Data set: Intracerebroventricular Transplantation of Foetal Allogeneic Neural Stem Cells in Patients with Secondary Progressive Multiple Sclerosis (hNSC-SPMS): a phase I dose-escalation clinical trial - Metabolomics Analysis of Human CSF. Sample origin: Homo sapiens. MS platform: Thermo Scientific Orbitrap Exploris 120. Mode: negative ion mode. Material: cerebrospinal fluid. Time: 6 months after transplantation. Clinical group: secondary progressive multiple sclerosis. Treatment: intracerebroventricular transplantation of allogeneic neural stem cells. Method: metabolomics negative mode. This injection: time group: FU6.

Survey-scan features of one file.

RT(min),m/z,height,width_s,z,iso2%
3.30,299.099,6.1e5,2,-,-
3.30,93.001,5.8e5,2,-,-
3.30,447.064,5.3e5,3,1,-
3.30,579.070,4.8e5,2,1,37
3.30,652.159,4.5e5,1,-,-
3.30,316.057,4.4e5,1,-,-
3.30,119.947,4.0e5,2,-,-
3.30,317.055,3.4e5,2,-,-
3.30,118.933,3.3e5,19,-,-
3.30,701.594,3.2e5,2,-,-
3.30,593.374,3.1e5,2,-,-
3.30,301.041,2.7e5,1,-,-
3.30,512.362,2.5e5,5,-,-
3.30,735.144,2.4e5,2,-,-
3.30,226.062,2.3e5,2,-,-
3.30,822.166,2.2e5,2,-,-
3.30,617.482,2.1e5,1,-,-
3.30,146.966,1.9e5,3,-,-
3.30,243.053,1.8e5,2,-,-
3.30,425.185,1.5e5,2,-,-
3.30,247.044,1.1e5,1,-,-
3.31,275.054,1.1e6,3,-,-
3.31,150.009,6.7e5,1,-,-
3.31,669.175,5.7e5,2,1,35
3.31,277.051,4.4e5,3,-,-
3.31,467.287,3.1e5,2,-,-
3.31,92.928,3.0e5,5,-,-
3.31,421.148,1.9e5,2,-,-
3.31,121.944,1.8e5,2,-,-
3.31,112.999,1.2e5,3,-,-
3.31,136.863,3.8e5,4,-,-
3.31,419.151,2.8e5,3,-,-
3.31,799.144,2.7e5,2,-,-
3.31,94.925,1.9e5,17,-,-
3.31,659.098,1.8e5,3,-,-
3.31,534.354,1.2e5,6,-,-
3.32,599.544,2.3e5,2,-,-
3.32,685.116,4.6e5,1,1,-
3.32,539.128,3.4e5,2,-,-
3.32,135.971,2.1e5,5,-,-
3.32,340.203,1.2e5,2,-,-
3.32,114.949,1.1e5,6,-,-
3.32,581.140,6.1e5,2,1,28
3.32,523.062,5.1e5,2,1,-
3.32,527.088,2.4e5,2,-,-
3.32,118.918,2.0e5,2,-,-
3.32,201.906,1.5e5,1,-,-
3.33,449.078,9.9e5,2,1,-
3.33,301.006,7.8e5,2,-,-
3.33,519.104,5.5e5,1,1,27
3.33,433.066,3.5e5,2,-,-
3.33,463.096,3.5e5,2,1,-
3.33,161.914,1.9e5,5,-,-
3.33,302.005,1.4e5,1,-,-
3.33,660.095,1.2e5,1,-,-
3.33,115.004,1.0e5,2,-,-
3.33,464.114,9.5e4,2,-,-
3.33,491.090,2.7e5,2,-,-
3.33,524.112,1.4e5,4,-,-
3.33,112.955,1.1e5,2,-,-
3.33,952.125,9.9e4,2,-,-
3.34,658.097,4.0e5,2,-,-
3.34,174.887,1.4e5,2,-,-
3.34,595.102,9.1e5,2,1,28
3.34,824.145,5.4e5,2,1,45
3.34,341.174,2.5e5,2,-,-
3.34,536.381,2.3e5,2,-,-
3.34,653.459,1.8e5,3,-,-
3.34,441.263,1.1e5,2,-,-
3.35,510.365,5.6e5,2,-,-
3.35,269.249,4.5e5,4,-,-
3.35,443.242,3.3e5,5,-,-
3.35,163.040,1.1e5,3,-,-
3.35,511.359,7.1e5,2,-,-
3.35,677.550,5.2e5,4,-,-
3.35,627.557,2.6e5,2,1,-
3.35,588.342,2.4e5,4,-,-
3.35,569.329,1.6e5,3,-,-
3.35,180.034,1.1e5,16,-,-
3.35,149.061,9.4e4,3,-,-
3.35,535.402,7.9e4,4,-,-
3.35,279.164,7.1e4,3,-,-
3.35,241.217,6.8e4,3,-,-
3.35,115.040,6.6e4,1,-,-
3.35,248.582,6.2e4,2,-,-
3.36,641.573,3.0e5,2,1,-
3.36,679.546,1.7e5,4,1,-
3.36,611.384,1.4e5,1,-,-
3.36,253.217,1.3e5,4,-,-
3.36,293.179,9.9e4,3,-,-
3.36,198.932,8.7e4,3,-,-
3.36,465.307,7.8e4,2,-,-
3.36,515.282,7.2e4,3,-,-
3.36,298.156,6.6e4,4,-,-
3.36,171.103,6.5e4,2,-,-
3.36,702.597,1.7e5,4,-,-
3.36,420.296,1.0e5,2,-,-
3.36,729.553,8.7e4,2,-,-
3.36,599.525,8.0e4,2,-,-
3.36,611.329,6.4e4,3,-,-
3.36,283.264,1.3e6,2,1,-
3.36,581.104,5.5e5,3,1,45
3.36,613.541,4.4e5,2,1,-
3.36,473.385,3.6e5,2,1,-
3.36,617.482,2.3e5,2,1,-
3.36,683.583,2.3e5,2,-,-
3.36,816.179,2.2e5,6,1,-
3.36,678.553,2.1e5,4,-,-
3.36,281.249,1.1e5,3,-,-
3.36,757.565,8.7e4,2,-,-
3.36,806.106,6.5e4,3,-,-
3.36,407.266,6.3e4,3,-,-
3.36,804.161,6.0e4,4,-,-
3.37,477.289,2.5e5,3,-,-
3.37,365.164,1.5e5,3,-,-
3.37,873.650,1.4e5,2,1,-
3.37,455.231,1.4e5,2,-,-
3.37,585.510,1.3e5,2,-,-
3.37,611.526,1.2e5,2,-,-
3.37,561.365,1.1e5,2,-,-
3.37,835.132,1.0e5,3,-,-
3.37,161.022,7.7e4,5,-,-
3.37,612.386,6.1e4,2,-,-
3.37,831.694,1.4e5,2,-,-
3.38,815.179,2.8e5,6,-,-
3.38,655.422,1.0e5,1,-,-
3.38,80.917,5.3e5,3,-,-
3.38,822.166,2.4e5,2,1,68
3.38,371.066,2.1e5,2,1,-
3.38,731.067,1.1e5,4,1,-
3.38,172.958,8.9e4,2,-,-
3.38,441.263,8.9e4,2,-,-
3.38,429.214,5.9e4,1,-,-
3.39,795.147,7.6e5,2,1,89
3.39,821.116,4.4e5,2,1,61
3.39,884.112,1.1e5,2,1,63
3.39,309.174,8.3e4,4,-,-
3.39,444.245,7.5e4,3,-,-
3.39,614.358,6.2e4,3,-,-
3.39,126.965,7.4e5,3,-,-
3.39,899.183,4.2e5,6,1,-
3.39,857.093,3.9e5,2,1,93
3.39,92.928,2.6e5,2,-,-
3.39,595.156,1.0e5,2,-,-
3.40,277.184,7.4e4,7,-,-
3.41,834.190,1.1e6,6,1,44
3.41,729.178,2.9e5,4,1,47
3.41,611.133,1.7e5,4,1,41
3.41,818.178,9.7e4,5,-,-
3.41,951.125,2.9e5,4,1,-
3.41,954.124,1.2e5,6,1,-
3.41,367.243,9.7e4,14,-,-
3.41,901.182,8.9e4,5,1,-
3.42,464.113,6.5e4,11,-,-
3.43,269.249,3.1e5,2,1,-
3.43,653.089,1.5e5,4,1,38
3.43,838.185,1.1e5,6,-,-
3.43,825.142,9.9e4,3,-,-
3.43,160.937,8.4e4,2,-,-
3.43,862.075,2.3e5,4,-,-
3.43,953.124,2.1e5,5,-,-
3.43,93.021,1.4e5,4,-,-
3.43,864.075,1.2e5,3,-,-
3.43,241.073,8.1e4,6,-,-
3.43,750.133,6.8e4,4,-,-
3.44,78.919,5.2e5,6,-,-
3.44,135.043,1.1e5,2,-,-
3.45,861.074,3.1e5,3,-,-
3.45,749.133,2.7e5,4,-,-
3.45,863.073,1.9e5,3,-,-
3.45,822.117,1.3e5,3,-,-
3.45,737.123,1.2e5,3,1,62
3.45,732.067,7.4e4,2,1,-
3.45,826.143,6.7e4,4,-,-
3.45,836.133,6.1e4,4,-,-
3.45,931.131,9.9e5,7,1,37
3.45,803.106,8.0e5,3,1,52
3.45,611.097,1.5e5,2,1,-
3.45,201.906,1.3e5,15,-,-
3.45,871.110,1.3e5,3,1,97
3.45,959.151,1.3e5,3,-,-
3.45,311.981,6.9e4,12,-,-
3.45,80.917,5.2e5,9,-,-
3.45,447.064,1.8e5,3,1,30
3.45,857.093,1.8e5,2,-,-
3.45,168.989,7.1e4,8,-,-
3.46,519.104,7.6e5,2,1,20
3.46,579.125,4.0e5,2,1,21
3.46,859.091,2.2e5,2,1,-
3.46,821.116,1.9e5,3,-,-
3.46,858.093,1.9e5,2,-,-
3.46,555.080,1.7e5,2,1,50
3.46,93.021,1.5e5,10,-,-
3.46,823.115,9.7e4,2,1,-
3.46,511.108,9.2e4,2,-,-
3.46,160.937,6.6e4,1,-,-
3.46,929.133,8.8e5,7,1,-
3.46,403.092,1.4e5,2,-,-
3.46,535.153,1.0e5,1,-,-
3.47,475.132,1.3e5,2,-,-
